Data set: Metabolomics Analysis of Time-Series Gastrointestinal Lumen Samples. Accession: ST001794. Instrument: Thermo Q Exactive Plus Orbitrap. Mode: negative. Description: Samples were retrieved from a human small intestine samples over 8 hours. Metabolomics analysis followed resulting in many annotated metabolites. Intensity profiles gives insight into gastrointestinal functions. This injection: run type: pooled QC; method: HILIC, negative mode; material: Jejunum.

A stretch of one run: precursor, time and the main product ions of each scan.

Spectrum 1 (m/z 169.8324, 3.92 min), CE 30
```text
[134.8636:100]
[132.8661:32]
[169.8326:24]
```

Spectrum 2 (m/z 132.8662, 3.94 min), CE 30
```text
[132.8661:100]
[71.0282:2]
[118.6486:2]
[92.3320:2]
```

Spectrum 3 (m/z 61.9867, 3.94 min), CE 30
```text
[61.9868:100]
```

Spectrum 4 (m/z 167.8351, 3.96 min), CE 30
```text
[132.8661:100]
[167.8352:20]
[124.0387:9]
[67.0173:6]
```

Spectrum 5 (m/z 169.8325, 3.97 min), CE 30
```text
[134.8638:100]
[132.8662:35]
[169.8325:31]
```

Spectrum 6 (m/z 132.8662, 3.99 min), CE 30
```text
[132.8662:100]
[68.4655:2]
[111.1903:2]
[57.5974:2]
[67.1970:2]
```

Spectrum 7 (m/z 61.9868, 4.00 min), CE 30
```text
[61.9867:100]
```

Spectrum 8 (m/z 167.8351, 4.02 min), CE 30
```text
[132.8661:100]
[167.8349:17]
[124.0389:8]
[67.0173:5]
```

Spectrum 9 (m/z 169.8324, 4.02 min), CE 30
```text
[134.8637:100]
[132.8661:31]
[169.8324:25]
```

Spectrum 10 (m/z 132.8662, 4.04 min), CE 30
```text
[132.8661:100]
[125.0237:2]
[60.9693:2]
[67.0280:2]
```

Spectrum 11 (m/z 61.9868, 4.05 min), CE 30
```text
[61.9868:100]
```

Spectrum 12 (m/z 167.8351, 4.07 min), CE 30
```text
[132.8661:100]
[167.8351:22]
```

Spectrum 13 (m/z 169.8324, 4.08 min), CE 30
```text
[134.8637:100]
[132.8662:37]
[169.8324:27]
```

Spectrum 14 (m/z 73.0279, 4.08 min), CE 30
```text
[73.0279:100]
[57.7283:6]
[56.2660:5]
[55.9717:5]
[59.1225:5]
```

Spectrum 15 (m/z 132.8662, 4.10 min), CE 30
```text
[132.8661:100]
[91.5679:2]
[119.9740:2]
[65.2259:2]
[86.5225:2]
[127.1153:2]
```

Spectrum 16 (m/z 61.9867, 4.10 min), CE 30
```text
[61.9867:100]
```

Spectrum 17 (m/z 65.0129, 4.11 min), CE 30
```text
[65.0129:100]
[56.9541:1]
[56.4526:1]
[54.6450:1]
```

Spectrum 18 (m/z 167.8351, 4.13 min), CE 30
```text
[132.8661:100]
[167.8352:20]
```

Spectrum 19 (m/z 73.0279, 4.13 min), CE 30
```text
[73.0278:100]
[65.1844:4]
```

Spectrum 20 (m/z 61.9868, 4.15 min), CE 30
```text
[61.9868:100]
```

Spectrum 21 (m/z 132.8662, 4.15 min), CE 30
```text
[132.8661:100]
[76.6111:2]
[63.2563:2]
[80.1603:2]
[81.0728:2]
```

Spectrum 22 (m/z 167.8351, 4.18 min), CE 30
```text
[132.8662:100]
[167.8352:22]
```

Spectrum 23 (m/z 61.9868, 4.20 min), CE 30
```text
[61.9867:100]
```

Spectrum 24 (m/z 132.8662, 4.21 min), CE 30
```text
[132.8661:100]
[122.8058:2]
[53.3408:2]
[66.9791:2]
```

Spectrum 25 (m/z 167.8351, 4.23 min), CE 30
```text
[132.8662:100]
[167.8351:18]
```

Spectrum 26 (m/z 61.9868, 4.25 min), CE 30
```text
[61.9867:100]
```

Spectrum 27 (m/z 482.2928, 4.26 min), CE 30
```text
[482.2925:100]
[53.5874:3]
[53.5905:1]
```

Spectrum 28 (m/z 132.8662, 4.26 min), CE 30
```text
[132.8662:100]
[113.5307:2]
[72.4518:2]
[88.2132:2]
```

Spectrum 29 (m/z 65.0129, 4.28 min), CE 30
```text
[65.0129:100]
[64.0051:2]
```

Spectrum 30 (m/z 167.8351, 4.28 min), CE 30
```text
[132.8662:100]
[167.8350:20]
```

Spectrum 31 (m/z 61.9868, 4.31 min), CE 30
```text
[61.9867:100]
```

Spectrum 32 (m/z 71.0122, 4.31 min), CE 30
```text
[71.0122:100]
[59.4788:16]
[51.5525:14]
[58.8568:12]
```

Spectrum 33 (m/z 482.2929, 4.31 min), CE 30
```text
[482.2927:100]
[53.5873:3]
[120.5694:1]
[53.5906:1]
```

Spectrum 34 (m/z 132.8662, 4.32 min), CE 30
```text
[132.8661:100]
[63.2957:2]
[51.9818:2]
[106.8280:2]
[126.4332:1]
```

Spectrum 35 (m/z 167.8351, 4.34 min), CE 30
```text
[132.8661:100]
[167.8350:18]
```

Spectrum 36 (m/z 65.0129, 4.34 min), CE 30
```text
[65.0129:100]
[53.9017:1]
[52.3345:1]
```

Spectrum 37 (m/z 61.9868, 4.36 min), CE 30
```text
[61.9867:100]
```

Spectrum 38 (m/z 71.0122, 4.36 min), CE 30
```text
[71.0122:100]
[65.7814:16]
[50.3249:15]
```

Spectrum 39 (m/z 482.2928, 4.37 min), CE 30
```text
[482.2925:100]
[482.1311:1]
[482.4612:1]
[482.1621:1]
[482.4912:1]
```

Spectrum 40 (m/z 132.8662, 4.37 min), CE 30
```text
[132.8661:100]
[113.0195:1]
[85.8215:1]
[51.3902:1]
[96.0905:1]
[115.6552:1]
```

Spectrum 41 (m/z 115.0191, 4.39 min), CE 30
```text
[115.0191:100]
[57.4245:13]
[69.7405:13]
[73.4138:12]
[105.9453:12]
[50.1314:11]
```

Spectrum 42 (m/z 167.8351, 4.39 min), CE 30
```text
[132.8662:100]
[167.8351:21]
```

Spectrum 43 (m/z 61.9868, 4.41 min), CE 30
```text
[61.9867:100]
```

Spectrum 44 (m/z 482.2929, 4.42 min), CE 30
```text
[482.2929:100]
[274.1710:1]
[245.7236:1]
[139.9259:1]
```

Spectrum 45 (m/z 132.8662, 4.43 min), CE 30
```text
[132.8661:100]
[63.8808:1]
[107.0759:1]
[52.7023:1]
[70.2453:1]
```

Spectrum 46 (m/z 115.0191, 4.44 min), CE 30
```text
[115.0191:100]
[84.3801:9]
[70.4891:8]
[74.4811:8]
[52.4006:8]
```

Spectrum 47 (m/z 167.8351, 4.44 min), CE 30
```text
[132.8661:100]
[167.8354:23]
```

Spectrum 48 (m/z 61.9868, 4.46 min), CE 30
```text
[61.9867:100]
```

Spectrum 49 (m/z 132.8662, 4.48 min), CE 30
```text
[132.8662:100]
[96.0168:1]
[56.7729:1]
```

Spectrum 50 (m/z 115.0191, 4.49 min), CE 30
```text
[115.0191:100]
[112.7265:7]
[66.2474:6]
[55.0585:6]
[80.3982:5]
```

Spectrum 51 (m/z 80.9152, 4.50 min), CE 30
```text
[80.9152:100]
[68.0723:1]
```

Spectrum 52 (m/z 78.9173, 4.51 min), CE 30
```text
[78.9172:100]
```

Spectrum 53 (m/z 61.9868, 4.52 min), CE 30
```text
[61.9867:100]
```

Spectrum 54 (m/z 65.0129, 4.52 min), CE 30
```text
[65.0129:100]
[64.0051:2]
```

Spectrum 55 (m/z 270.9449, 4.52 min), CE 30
```text
[78.9172:100]
```

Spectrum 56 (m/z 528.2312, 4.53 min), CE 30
```text
[78.9172:100]
[448.3005:4]
[80.9152:2]
```

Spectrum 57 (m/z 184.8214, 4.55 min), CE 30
```text
[184.8214:100]
[80.9152:86]
[55.6028:2]
[94.8963:2]
```

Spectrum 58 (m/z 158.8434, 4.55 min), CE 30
```text
[78.9172:100]
[158.8432:21]
```

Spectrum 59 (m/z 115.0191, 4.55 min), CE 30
```text
[115.0191:100]
[54.0491:12]
[87.7901:11]
[53.7738:11]
[67.1620:11]
[51.5155:11]
```

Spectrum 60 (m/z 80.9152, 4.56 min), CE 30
```text
[80.9152:100]
```

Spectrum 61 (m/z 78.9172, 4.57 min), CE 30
```text
[78.9172:100]
```

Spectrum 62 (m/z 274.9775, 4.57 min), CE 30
```text
[195.0508:100]
[80.9152:79]
[78.9173:23]
[180.0272:5]
[205.2443:3]
[209.8512:3]
[201.7999:3]
[56.0289:3]
[73.0104:3]
```

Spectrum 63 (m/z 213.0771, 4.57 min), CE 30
```text
[213.0769:100]
[64.9686:12]
[149.1151:9]
[147.0995:6]
[63.9608:4]
[200.9200:2]
[93.0523:2]
[92.0490:1]
[197.9905:1]
[63.0094:1]
[53.0376:1]
[136.8478:1]
[119.1417:1]
[61.0888:1]
```

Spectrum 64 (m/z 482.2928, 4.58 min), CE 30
```text
[482.2924:100]
[342.7675:1]
[436.4604:1]
[151.8633:1]
[58.0227:1]
[314.8120:1]
[53.9883:1]
[290.3390:1]
[84.9096:1]
```

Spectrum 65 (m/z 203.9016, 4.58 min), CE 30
```text
[78.9172:100]
[158.8438:15]
[74.6945:2]
[91.6294:2]
[109.9049:2]
```

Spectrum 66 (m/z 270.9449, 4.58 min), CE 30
```text
[78.9172:100]
[270.9447:2]
```

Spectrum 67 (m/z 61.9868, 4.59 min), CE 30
```text
[61.9867:100]
```

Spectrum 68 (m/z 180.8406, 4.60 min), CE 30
```text
[180.8406:100]
[78.9173:32]
[99.9241:8]
[163.0384:4]
[135.0437:4]
[80.9152:3]
[72.9912:1]
[127.9349:1]
```

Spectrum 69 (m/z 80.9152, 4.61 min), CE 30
```text
[80.9152:100]
```

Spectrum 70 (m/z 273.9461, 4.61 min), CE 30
```text
[80.9152:100]
```

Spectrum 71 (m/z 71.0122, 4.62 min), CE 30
```text
[71.0122:100]
[53.0016:14]
[68.9965:3]
[51.7209:2]
```

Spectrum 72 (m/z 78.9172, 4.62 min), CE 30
```text
[78.9172:100]
```

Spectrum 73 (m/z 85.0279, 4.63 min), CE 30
```text
[55.0174:100]
[56.9934:69]
[76.8865:56]
```

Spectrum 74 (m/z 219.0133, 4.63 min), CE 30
```text
[112.9863:100]
[200.2062:76]
[80.9152:68]
[99.0068:66]
[71.0122:60]
[78.9173:60]
[111.0073:48]
[57.0330:45]
[109.1162:43]
[87.0068:40]
[74.0309:37]
```

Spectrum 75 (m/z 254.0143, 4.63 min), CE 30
```text
[61.9868:100]
```

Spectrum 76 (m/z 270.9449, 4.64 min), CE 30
```text
[78.9173:100]
```

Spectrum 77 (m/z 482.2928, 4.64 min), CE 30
```text
[482.2927:100]
[53.5873:3]
[120.5693:1]
[53.5906:1]
```

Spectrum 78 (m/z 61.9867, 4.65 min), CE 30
```text
[61.9868:100]
```

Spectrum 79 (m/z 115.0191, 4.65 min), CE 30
```text
[115.0194:100]
[77.5008:9]
[62.6319:8]
[65.3368:7]
[89.6263:7]
[113.2607:7]
[62.1626:6]
```

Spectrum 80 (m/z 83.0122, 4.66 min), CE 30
```text
[55.0173:100]
[83.0122:74]
[74.7341:21]
[73.6534:19]
```

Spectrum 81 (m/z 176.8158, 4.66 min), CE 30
```text
[176.8157:100]
[78.9172:12]
[105.1294:1]
[85.9496:1]
```

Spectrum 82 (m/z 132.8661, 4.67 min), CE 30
```text
[132.8662:100]
[129.6516:2]
[115.5125:2]
[62.0118:2]
```

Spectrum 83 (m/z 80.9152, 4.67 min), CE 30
```text
[80.9152:100]
```

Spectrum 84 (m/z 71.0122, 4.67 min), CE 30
```text
[71.0122:100]
[53.0016:11]
[68.9966:2]
[63.0359:1]
```

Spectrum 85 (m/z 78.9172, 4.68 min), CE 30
```text
[78.9172:100]
```

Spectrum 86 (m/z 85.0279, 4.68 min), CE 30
```text
[55.0175:100]
[57.0333:61]
[80.0207:56]
```

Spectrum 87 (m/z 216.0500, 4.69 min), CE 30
```text
[216.0500:100]
[134.8638:6]
[136.8615:1]
[112.0066:1]
[54.0143:1]
[107.9593:1]
```

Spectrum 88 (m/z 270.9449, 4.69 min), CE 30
```text
[78.9172:100]
[270.9455:2]
```

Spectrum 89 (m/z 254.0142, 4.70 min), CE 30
```text
[61.9867:100]
```

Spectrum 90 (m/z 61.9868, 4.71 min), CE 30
```text
[61.9867:100]
```

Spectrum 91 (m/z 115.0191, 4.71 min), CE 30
```text
[115.0191:100]
[57.6703:6]
[68.4028:6]
[66.8767:5]
[71.0120:5]
[111.3822:5]
```
